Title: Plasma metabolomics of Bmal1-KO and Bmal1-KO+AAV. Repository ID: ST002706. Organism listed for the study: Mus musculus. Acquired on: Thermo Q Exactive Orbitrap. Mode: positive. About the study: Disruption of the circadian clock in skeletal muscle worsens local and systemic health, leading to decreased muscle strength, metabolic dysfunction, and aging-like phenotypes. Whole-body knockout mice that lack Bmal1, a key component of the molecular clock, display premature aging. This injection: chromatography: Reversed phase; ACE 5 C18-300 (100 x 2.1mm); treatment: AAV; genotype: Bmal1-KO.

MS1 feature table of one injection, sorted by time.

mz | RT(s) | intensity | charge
137.059 | 47 | 1.2e5 | -
221.063 | 47 | 4.1e5 | -
113.023 | 47 | 3.8e5 | -
155.010 | 47 | 3.4e5 | -
139.038 | 47 | 2.2e5 | -
107.049 | 47 | 7.4e5 | -
214.153 | 47 | 4.6e5 | -
233.061 | 47 | 2.6e5 | -
86.060 | 47 | 2.4e5 | -
215.042 | 47 | 2.2e5 | -
111.044 | 47 | 2.0e5 | -
406.077 | 47 | 3.8e5 | -
137.132 | 47 | 2.9e5 | -
413.082 | 47 | 2.8e5 | -
142.047 | 48 | 1.0e6 | -
186.943 | 48 | 3.4e5 | -
218.935 | 48 | 3.1e5 | -
380.052 | 48 | 1.9e5 | -
202.155 | 48 | 1.6e5 | -
390.105 | 48 | 8.9e5 | -
154.047 | 48 | 8.3e5 | -
175.058 | 48 | 5.7e5 | -
429.057 | 48 | 3.0e5 | -
306.957 | 48 | 2.5e5 | -
322.930 | 48 | 2.4e5 | -
280.946 | 48 | 2.1e5 | -
260.161 | 48 | 1.8e5 | -
140.871 | 48 | 1.7e5 | -
196.864 | 48 | 1.1e6 | -
229.049 | 48 | 4.5e5 | -
392.903 | 48 | 3.9e5 | -
330.752 | 48 | 3.1e5 | -
245.023 | 48 | 2.4e5 | -
322.963 | 48 | 2.2e5 | -
266.970 | 48 | 2.1e5 | -
501.029 | 48 | 2.1e5 | -
209.011 | 48 | 1.8e5 | -
176.991 | 48 | 1.4e5 | -
198.862 | 48 | 9.3e5 | -
230.809 | 48 | 9.1e5 | -
302.745 | 48 | 4.1e5 | -
256.820 | 48 | 4.0e5 | -
200.858 | 48 | 3.3e5 | -
254.824 | 48 | 3.2e5 | -
164.029 | 48 | 3.0e5 | -
158.875 | 48 | 2.3e5 | -
180.003 | 48 | 2.1e5 | -
292.762 | 48 | 2.1e5 | -
510.813 | 48 | 2.0e5 | -
390.708 | 48 | 2.0e5 | -
277.987 | 48 | 2.0e5 | -
396.894 | 48 | 1.6e5 | -
436.632 | 48 | 1.5e5 | -
228.812 | 48 | 9.6e5 | -
216.833 | 48 | 6.6e5 | -
304.742 | 48 | 5.6e5 | -
174.848 | 48 | 5.0e5 | -
376.929 | 48 | 4.9e5 | -
276.971 | 48 | 4.9e5 | -
394.900 | 48 | 4.5e5 | -
246.784 | 48 | 3.8e5 | -
404.684 | 48 | 3.5e5 | -
306.740 | 48 | 3.0e5 | -
229.979 | 48 | 2.2e5 | -
388.710 | 48 | 2.2e5 | -
338.937 | 48 | 1.8e5 | -
200.103 | 48 | 1.7e5 | -
408.679 | 48 | 1.7e5 | -
484.114 | 48 | 1.7e5 | -
438.630 | 48 | 1.4e5 | -
272.793 | 48 | 9.8e5 | -
116.891 | 48 | 7.3e5 | -
132.102 | 48 | 5.2e5 | -
274.791 | 48 | 4.9e5 | -
468.140 | 48 | 4.1e5 | -
186.827 | 48 | 3.8e5 | -
192.023 | 48 | 3.5e5 | -
362.700 | 48 | 3.3e5 | -
244.785 | 48 | 3.2e5 | -
232.806 | 48 | 3.1e5 | -
422.655 | 48 | 2.4e5 | -
348.722 | 48 | 2.4e5 | -
328.754 | 48 | 2.3e5 | -
278.969 | 48 | 1.8e5 | -
478.617 | 48 | 1.7e5 | -
308.737 | 48 | 1.5e5 | -
424.652 | 48 | 1.4e5 | -
198.975 | 48 | 1.3e5 | -
78.067 | 48 | 1.3e5 | -
122.069 | 49 | 1.1e6 | -
261.047 | 49 | 1.0e6 | 1
288.768 | 49 | 1.0e6 | -
286.770 | 49 | 8.0e5 | -
270.796 | 49 | 6.8e5 | -
290.764 | 49 | 5.8e5 | -
140.903 | 49 | 5.2e5 | -
244.079 | 49 | 4.7e5 | -
346.726 | 49 | 4.0e5 | -
406.682 | 49 | 3.9e5 | -
232.807 | 49 | 3.9e5 | -
234.988 | 49 | 3.6e5 | -
292.946 | 49 | 3.2e5 | -
260.999 | 49 | 2.9e5 | -
356.021 | 49 | 2.9e5 | -
188.824 | 49 | 2.8e5 | -
420.658 | 49 | 2.6e5 | -
402.686 | 49 | 2.2e5 | -
344.728 | 49 | 2.2e5 | -
402.917 | 49 | 1.8e5 | -
266.022 | 49 | 1.7e5 | -
380.921 | 49 | 1.7e5 | -
320.716 | 49 | 1.7e5 | -
364.698 | 49 | 1.6e5 | -
413.979 | 49 | 1.6e5 | -
464.640 | 49 | 1.6e5 | -
418.891 | 49 | 1.4e5 | -
287.937 | 49 | 1.4e5 | -
186.015 | 49 | 1.4e5 | -
467.062 | 49 | 1.4e5 | -
294.944 | 49 | 1.3e5 | -
142.901 | 49 | 1.3e5 | -
181.898 | 49 | 1.2e5 | -
478.847 | 49 | 1.2e5 | -
354.024 | 49 | 7.5e5 | -
220.105 | 49 | 5.2e5 | -
280.992 | 49 | 4.3e5 | -
340.047 | 49 | 3.3e5 | -
207.998 | 49 | 3.2e5 | -
199.068 | 49 | 2.3e5 | -
411.981 | 49 | 2.2e5 | -
140.980 | 49 | 2.0e5 | -
185.041 | 49 | 1.8e5 | -
396.008 | 49 | 1.7e5 | -
264.010 | 49 | 1.7e5 | -
398.005 | 49 | 1.6e5 | -
248.781 | 49 | 1.5e5 | -
217.067 | 49 | 1.5e5 | -
188.034 | 49 | 1.1e6 | -
241.007 | 49 | 1.1e6 | -
177.086 | 49 | 8.9e5 | -
260.052 | 49 | 3.2e5 | -
328.983 | 49 | 3.1e5 | -
123.941 | 49 | 2.2e5 | -
451.090 | 49 | 2.2e5 | -
255.143 | 49 | 2.1e5 | -
303.085 | 49 | 2.0e5 | -
187.144 | 49 | 1.9e5 | -
102.091 | 49 | 1.9e5 | -
103.087 | 49 | 1.8e5 | -
330.982 | 49 | 1.5e5 | -
241.090 | 49 | 1.5e5 | -
553.166 | 49 | 1.4e5 | -
348.078 | 49 | 1.2e5 | -
219.117 | 49 | 1.2e5 | -
143.054 | 49 | 7.3e5 | -
344.958 | 49 | 5.1e5 | -
271.039 | 49 | 4.1e5 | -
360.932 | 49 | 3.5e5 | -
126.052 | 49 | 3.3e5 | -
537.194 | 49 | 3.0e5 | -
165.013 | 49 | 2.6e5 | -
135.003 | 49 | 1.9e5 | -
100.994 | 49 | 1.8e5 | -
460.142 | 49 | 1.7e5 | -
362.930 | 49 | 1.5e5 | -
311.969 | 49 | 1.3e5 | -
287.000 | 49 | 7.4e5 | -
122.924 | 49 | 6.3e5 | -
232.897 | 49 | 3.0e5 | -
287.014 | 49 | 3.0e5 | -
104.992 | 49 | 3.0e5 | -
84.019 | 49 | 2.6e5 | -
206.893 | 49 | 2.5e5 | -
210.016 | 49 | 1.8e5 | -
107.967 | 49 | 1.6e5 | -
404.914 | 49 | 1.3e5 | -
164.909 | 49 | 1.3e5 | -
146.081 | 50 | 1.1e6 | -
252.014 | 50 | 6.2e5 | -
204.009 | 50 | 6.1e5 | -
150.112 | 50 | 5.4e5 | -
293.998 | 50 | 5.1e5 | -
302.975 | 50 | 4.6e5 | -
222.867 | 50 | 4.0e5 | -
106.951 | 50 | 3.8e5 | -
238.841 | 50 | 3.2e5 | -
351.956 | 50 | 2.5e5 | -
195.109 | 50 | 2.4e5 | -
309.972 | 50 | 2.4e5 | -
244.041 | 50 | 2.3e5 | -
240.837 | 50 | 2.0e5 | -
225.990 | 50 | 1.9e5 | -
353.953 | 50 | 1.8e5 | -
216.921 | 50 | 1.7e5 | -
369.927 | 50 | 1.6e5 | -
189.046 | 50 | 1.6e5 | -
208.890 | 50 | 1.5e5 | -
335.983 | 50 | 1.3e5 | -
296.799 | 50 | 1.3e5 | -
189.038 | 50 | 1.2e5 | -
